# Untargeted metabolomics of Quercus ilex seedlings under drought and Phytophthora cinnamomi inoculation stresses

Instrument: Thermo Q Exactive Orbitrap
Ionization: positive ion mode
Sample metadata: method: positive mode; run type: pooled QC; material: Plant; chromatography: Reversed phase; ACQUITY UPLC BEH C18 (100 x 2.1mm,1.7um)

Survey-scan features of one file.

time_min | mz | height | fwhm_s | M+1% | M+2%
3.70 | 209.1143 | 1.2e6 | 4 | - | -
3.70 | 302.1229 | 9.2e5 | 4 | - | -
3.70 | 232.1903 | 8.9e5 | 4 | - | -
3.71 | 595.1437 | 3.3e6 | 5 | 32 | -
3.71 | 429.2087 | 2.8e6 | 4 | 21 | -
3.71 | 305.0651 | 2.0e6 | 7 | 19 | -
3.71 | 115.0751 | 1.6e6 | 5 | - | -
3.71 | 151.1115 | 1.4e6 | 8 | - | -
3.71 | 133.1009 | 9.7e5 | 8 | - | -
3.72 | 169.0492 | 4.1e6 | 5 | 9 | -
3.72 | 281.1477 | 3.2e6 | 6 | 13 | -
3.72 | 134.9962 | 3.2e6 | 7 | - | -
3.72 | 259.1648 | 2.5e6 | 4 | 15 | -
3.72 | 375.1068 | 1.6e6 | 5 | 22 | -
3.72 | 165.0907 | 1.2e6 | 5 | - | -
3.72 | 207.1014 | 1.0e6 | 4 | - | -
3.72 | 265.1430 | 1.0e6 | 4 | - | -
3.74 | 227.0910 | 3.7e6 | 4 | 11 | -
3.74 | 243.1699 | 2.6e6 | 7 | 14 | -
3.74 | 342.1753 | 2.6e6 | 4 | - | -
3.74 | 265.1518 | 1.9e6 | 7 | 14 | -
3.74 | 311.0521 | 1.2e6 | 4 | - | -
3.74 | 177.9919 | 9.3e5 | 159 | - | -
3.75 | 221.0781 | 9.1e6 | 3 | 10 | -
3.75 | 199.0962 | 5.4e6 | 3 | - | -
3.75 | 425.1046 | 4.6e6 | 4 | 20 | -
3.75 | 209.0806 | 4.5e6 | 4 | 12 | -
3.75 | 420.1493 | 4.2e6 | 3 | 18 | -
3.75 | 244.1539 | 2.7e6 | 3 | 15 | -
3.75 | 107.0489 | 2.7e6 | 4 | - | -
3.75 | 385.1121 | 2.4e6 | 4 | 19 | -
3.75 | 883.2065 | 1.2e6 | 8 | 54 | 16
3.75 | 351.1044 | 1.1e6 | 5 | 21 | -
3.75 | 441.1360 | 1.0e6 | 8 | 24 | -
3.75 | 405.1724 | 9.9e5 | 4 | - | -
3.75 | 507.1676 | 9.3e5 | 3 | - | -
3.77 | 154.0859 | 2.2e6 | 4 | - | -
3.77 | 162.0546 | 2.0e6 | 4 | - | -
3.77 | 346.1490 | 1.2e6 | 4 | - | -
3.78 | 304.1387 | 7.5e6 | 5 | 14 | -
3.78 | 137.0595 | 4.7e6 | 5 | 9 | -
3.78 | 326.1205 | 3.8e6 | 5 | 15 | -
3.78 | 294.1784 | 2.6e6 | 4 | - | -
3.78 | 272.1964 | 1.9e6 | 4 | - | -
3.78 | 262.2009 | 1.4e6 | 4 | - | -
3.79 | 123.0438 | 2.1e6 | 5 | - | -
3.79 | 303.1222 | 1.8e6 | 4 | - | -
3.79 | 601.1307 | 1.5e6 | 4 | 27 | -
3.79 | 593.1281 | 1.0e6 | 7 | 34 | -
3.79 | 254.1859 | 9.7e5 | 4 | - | -
3.81 | 507.1101 | 8.4e6 | 4 | 21 | -
3.81 | 479.1727 | 7.4e6 | 3 | 22 | -
3.81 | 391.1568 | 3.0e6 | 9 | 15 | -
3.81 | 485.1281 | 2.0e6 | 4 | 22 | -
3.81 | 502.1547 | 1.6e6 | 4 | - | -
3.81 | 265.1406 | 1.3e6 | 4 | - | -
3.81 | 457.1908 | 1.2e6 | 3 | - | -
3.81 | 421.1122 | 1.1e6 | 4 | - | -
3.81 | 521.1622 | 1.0e6 | 5 | 23 | -
3.81 | 345.1151 | 8.6e5 | 4 | - | -
3.82 | 443.1516 | 2.7e6 | 3 | 18 | -
3.82 | 191.1427 | 1.8e6 | 10 | 16 | -
3.82 | 165.0544 | 1.5e6 | 5 | - | -
3.82 | 349.0896 | 1.3e6 | 6 | 15 | -
3.82 | 217.0968 | 9.8e5 | 4 | - | -
3.83 | 205.1220 | 6.5e6 | 3 | 14 | -
3.83 | 223.1325 | 2.8e6 | 3 | 13 | -
3.83 | 463.1565 | 2.7e6 | 3 | 21 | -
3.83 | 179.0335 | 2.6e6 | 4 | - | -
3.83 | 263.1250 | 1.7e6 | 3 | - | -
3.83 | 213.1119 | 1.3e6 | 4 | - | -
3.83 | 183.0650 | 1.0e6 | 5 | - | -
3.83 | 379.1017 | 9.6e5 | 5 | - | -
3.85 | 147.0438 | 2.8e6 | 5 | - | -
3.85 | 229.1406 | 1.5e6 | 3 | - | -
3.85 | 179.0700 | 1.2e6 | 9 | 13 | -
3.85 | 243.1198 | 1.0e6 | 3 | - | -
3.85 | 441.0996 | 9.7e5 | 4 | - | -
3.86 | 199.0573 | 4.4e6 | 3 | - | -
3.86 | 167.0700 | 3.3e6 | 4 | 8 | -
3.86 | 229.1067 | 2.4e6 | 3 | - | -
3.86 | 251.0885 | 2.3e6 | 4 | - | -
3.86 | 211.0962 | 2.0e6 | 4 | - | -
3.86 | 131.0700 | 1.2e6 | 4 | - | -
3.86 | 271.1169 | 1.2e6 | 4 | - | -
3.86 | 455.1515 | 1.0e6 | 4 | - | -
3.86 | 509.1833 | 9.5e5 | 3 | - | -
3.88 | 427.1203 | 1.5e6 | 4 | - | -
3.88 | 438.1022 | 1.4e6 | 3 | - | -
3.88 | 261.0865 | 1.0e6 | 4 | - | -
3.89 | 867.2116 | 7.0e6 | 6 | 49 | 15
3.89 | 406.1101 | 4.6e6 | 3 | 17 | -
3.89 | 222.0757 | 4.2e6 | 3 | 12 | -
3.89 | 211.1300 | 3.3e6 | 3 | - | -
3.89 | 493.1671 | 2.5e6 | 4 | 26 | -
3.89 | 317.1014 | 2.4e6 | 5 | 22 | -
3.89 | 107.0853 | 2.4e6 | 4 | - | -
3.89 | 267.1562 | 2.3e6 | 4 | 15 | -
3.89 | 185.1171 | 1.3e6 | 6 | - | -
3.89 | 225.1092 | 1.3e6 | 5 | - | -
3.89 | 171.1376 | 1.3e6 | 5 | - | -
3.89 | 371.1669 | 1.2e6 | 4 | - | -
3.89 | 367.1680 | 1.1e6 | 3 | - | -
3.90 | 135.1165 | 5.0e6 | 5 | 10 | -
3.90 | 227.1248 | 2.1e6 | 4 | - | -
3.90 | 156.1016 | 1.9e6 | 4 | - | -
3.90 | 187.1325 | 1.1e6 | 4 | - | -
3.90 | 154.1304 | 9.8e5 | 5 | - | -
3.90 | 515.1725 | 8.7e5 | 5 | - | -
3.92 | 373.1826 | 2.9e6 | 6 | 18 | -
3.93 | 441.1359 | 3.1e6 | 3 | 21 | -
3.93 | 179.0335 | 3.0e6 | 4 | - | -
3.93 | 288.2165 | 1.7e6 | 3 | - | -
3.93 | 260.1852 | 1.5e6 | 4 | - | -
3.93 | 225.1481 | 1.2e6 | 4 | - | -
3.93 | 181.0492 | 9.8e5 | 5 | - | -
3.95 | 315.0705 | 5.0e6 | 5 | 13 | -
3.95 | 429.2088 | 4.4e6 | 3 | 22 | -
3.95 | 209.1144 | 2.4e6 | 4 | - | -
3.95 | 153.0179 | 1.9e6 | 6 | - | -
3.95 | 469.1309 | 1.1e6 | 4 | - | -
3.95 | 385.1099 | 1.0e6 | 3 | - | -
3.95 | 171.0285 | 8.9e5 | 5 | - | -
3.96 | 467.1880 | 6.9e6 | 4 | 23 | -
3.96 | 477.0995 | 2.5e6 | 5 | 20 | -
3.96 | 462.2325 | 1.9e6 | 4 | - | -
3.96 | 449.1621 | 1.6e6 | 3 | - | -
3.96 | 247.1325 | 1.2e6 | 4 | - | -
3.96 | 388.1591 | 1.1e6 | 3 | - | -
3.96 | 427.1952 | 1.0e6 | 3 | - | -
3.97 | 131.0700 | 5.4e6 | 3 | - | -
3.97 | 134.9962 | 3.7e6 | 22 | - | -
3.97 | 281.1468 | 2.5e6 | 4 | - | -
3.97 | 259.1649 | 1.9e6 | 4 | - | -
3.97 | 177.0754 | 1.8e6 | 3 | - | -
3.97 | 194.1021 | 1.7e6 | 3 | - | -
3.97 | 404.1333 | 1.2e6 | 4 | - | -
3.97 | 158.1173 | 1.0e6 | 7 | - | -
3.99 | 731.1596 | 6.2e6 | 3 | 41 | 12
3.99 | 441.0809 | 3.1e6 | 3 | 24 | -
3.99 | 753.1413 | 9.2e5 | 3 | - | -
4.00 | 344.1334 | 5.7e6 | 3 | 16 | -
4.00 | 438.1023 | 2.2e6 | 3 | - | -
4.00 | 403.1568 | 1.2e6 | 4 | - | -
4.00 | 167.0674 | 1.2e6 | 3 | - | -
4.00 | 451.1224 | 1.2e6 | 4 | - | -
4.00 | 405.1727 | 9.6e5 | 4 | - | -
4.01 | 135.1166 | 7.1e6 | 5 | 10 | -
4.01 | 185.0806 | 6.2e6 | 3 | - | -
4.01 | 439.1216 | 4.3e6 | 7 | 21 | -
4.01 | 349.0888 | 4.0e6 | 4 | 18 | -
4.01 | 581.1646 | 3.3e6 | 3 | 32 | -
4.01 | 421.1121 | 2.5e6 | 3 | 21 | -
4.01 | 216.0877 | 2.0e6 | 3 | - | -
4.01 | 305.1567 | 1.8e6 | 6 | 13 | -
4.01 | 461.1046 | 1.8e6 | 3 | - | -
4.01 | 347.1331 | 1.6e6 | 3 | - | -
4.01 | 165.0544 | 9.8e5 | 7 | - | -
4.01 | 300.2013 | 8.9e5 | 6 | - | -
4.01 | 283.1747 | 8.8e5 | 7 | - | -
4.03 | 231.1124 | 3.6e6 | 3 | 14 | -
4.03 | 259.1172 | 2.4e6 | 3 | - | -
4.03 | 317.1015 | 1.9e6 | 4 | 16 | -
4.03 | 167.0701 | 1.4e6 | 4 | - | -
4.03 | 310.1467 | 1.2e6 | 3 | - | -
4.03 | 304.1750 | 1.0e6 | 3 | - | -
4.03 | 199.0938 | 8.6e5 | 3 | - | -
4.04 | 147.0438 | 2.7e6 | 6 | 10 | -
4.04 | 521.1832 | 1.7e6 | 4 | 19 | -
4.04 | 261.0866 | 1.5e6 | 3 | - | -
4.04 | 227.1249 | 1.2e6 | 4 | - | -
4.04 | 474.2173 | 1.1e6 | 3 | - | -
4.04 | 457.1908 | 9.7e5 | 3 | - | -
4.06 | 351.1545 | 4.4e6 | 3 | - | -
4.06 | 371.1670 | 1.2e6 | 5 | - | -
4.07 | 193.0858 | 3.8e6 | 4 | - | -
4.07 | 204.1591 | 3.2e6 | 3 | - | -
4.07 | 395.1306 | 2.8e6 | 3 | - | -
4.07 | 151.1115 | 2.8e6 | 5 | 11 | -
4.07 | 358.1125 | 2.0e6 | 3 | - | -
4.07 | 403.1016 | 1.8e6 | 4 | - | -
4.07 | 232.1903 | 1.6e6 | 3 | - | -
4.07 | 434.1649 | 1.5e6 | 3 | - | -
4.07 | 133.1009 | 1.5e6 | 5 | - | -
4.07 | 391.1568 | 1.3e6 | 4 | - | -
4.07 | 649.2116 | 1.2e6 | 7 | 35 | -
4.07 | 390.1751 | 1.1e6 | 3 | - | -
4.07 | 381.1150 | 8.6e5 | 3 | - | -
4.08 | 209.1144 | 4.3e6 | 4 | 12 | -
4.08 | 293.0287 | 3.8e6 | 4 | 14 | -
4.08 | 551.1724 | 1.2e6 | 6 | 28 | -
4.08 | 373.1827 | 1.0e6 | 6 | 18 | -
4.08 | 169.0856 | 9.8e5 | 6 | - | -
4.08 | 93.0697 | 9.4e5 | 4 | - | -
4.10 | 731.1595 | 2.6e6 | 3 | - | -
4.10 | 438.1023 | 2.6e6 | 3 | - | -
4.10 | 225.1229 | 2.4e6 | 3 | - | -
4.10 | 275.0909 | 2.1e6 | 3 | - | -
4.10 | 184.0965 | 1.9e6 | 3 | - | -
4.10 | 385.1464 | 1.5e6 | 4 | - | -
